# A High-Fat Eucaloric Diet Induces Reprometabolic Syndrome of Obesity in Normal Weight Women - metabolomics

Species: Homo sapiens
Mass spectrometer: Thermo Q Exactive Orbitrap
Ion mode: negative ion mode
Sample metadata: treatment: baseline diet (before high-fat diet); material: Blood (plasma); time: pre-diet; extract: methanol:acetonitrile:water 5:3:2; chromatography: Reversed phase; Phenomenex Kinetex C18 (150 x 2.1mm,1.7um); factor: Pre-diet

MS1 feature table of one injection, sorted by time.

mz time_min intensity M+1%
702.982 1.59 1.5e5 22
688.966 1.59 1.5e5 21
690.925 1.59 7.3e4 -
800.959 1.59 4.7e4 -
786.944 1.59 4.4e4 -
211.008 1.59 3.4e4 -
608.963 1.59 2.9e4 -
644.939 1.59 2.6e4 -
814.974 1.59 2.5e4 -
720.954 1.59 2.4e4 -
290.991 1.59 2.3e4 -
155.032 1.59 2.0e4 -
771.973 1.59 2.0e4 -
443.960 1.59 3.7e4 -
113.071 1.59 2.0e4 -
485.004 1.60 3.6e5 16
524.960 1.60 2.9e5 -
606.963 1.60 2.2e5 -
567.007 1.60 2.0e5 -
650.968 1.60 1.2e5 -
582.981 1.60 1.1e5 -
718.956 1.60 1.0e5 -
732.972 1.60 6.8e4 -
784.985 1.60 6.2e4 -
664.984 1.60 5.5e4 -
621.982 1.60 5.4e4 -
225.024 1.60 4.5e4 -
635.998 1.60 4.2e4 -
748.946 1.60 4.2e4 -
526.957 1.60 4.0e4 -
802.918 1.60 3.4e4 -
506.954 1.60 3.2e4 -
516.951 1.60 3.1e4 -
494.950 1.60 2.7e4 -
593.951 1.60 2.2e4 -
554.949 1.61 2.1e5 -
418.975 1.61 1.7e5 11
129.004 1.61 1.7e5 -
636.953 1.61 1.5e5 18
500.978 1.61 1.5e5 -
210.007 1.61 1.4e5 -
213.085 1.61 8.5e4 -
360.990 1.61 6.1e4 -
576.952 1.61 2.9e4 -
562.936 1.61 2.9e4 -
652.968 1.61 2.1e4 -
660.913 1.61 2.0e4 -
568.965 1.61 1.9e5 13
704.940 1.61 1.1e5 -
608.922 1.61 9.5e4 -
293.969 1.61 6.2e4 -
676.910 1.61 4.7e4 -
772.929 1.61 4.6e4 -
556.947 1.61 4.2e4 -
758.913 1.61 3.9e4 -
480.934 1.61 3.1e4 -
67.986 1.61 2.9e4 -
788.901 1.61 2.8e4 -
598.955 1.61 2.8e4 -
510.980 1.61 2.5e4 -
726.942 1.61 2.3e4 -
816.933 1.61 2.1e4 -
442.957 1.62 3.2e5 -
486.962 1.62 2.2e5 12
540.934 1.62 1.8e5 13
428.941 1.62 1.8e5 -
510.944 1.62 1.5e5 -
622.937 1.62 1.5e5 15
592.947 1.62 1.3e5 -
496.928 1.62 7.6e4 -
570.924 1.62 7.4e4 -
578.932 1.62 7.4e4 -
652.927 1.62 6.7e4 -
584.939 1.62 6.1e4 -
428.976 1.62 5.8e4 -
414.962 1.62 5.2e4 -
734.930 1.62 4.6e4 -
666.942 1.62 4.4e4 -
720.914 1.62 3.9e4 -
474.944 1.62 3.8e4 -
496.965 1.62 3.3e4 -
548.921 1.62 2.9e4 -
404.959 1.62 3.1e5 9
594.906 1.62 6.0e4 -
624.895 1.62 4.8e4 -
196.983 1.62 4.2e4 -
706.898 1.62 3.7e4 -
578.910 1.62 3.6e4 -
512.940 1.62 2.6e4 -
238.994 1.63 3.3e5 7
458.931 1.63 1.9e5 -
526.918 1.63 1.2e5 -
294.964 1.63 6.2e4 -
195.992 1.63 5.4e4 -
564.916 1.63 3.0e4 -
323.959 1.63 2.5e4 -
420.973 1.63 2.4e4 -
412.946 1.63 2.4e4 -
196.992 1.63 1.7e4 -
224.978 1.63 3.8e5 5
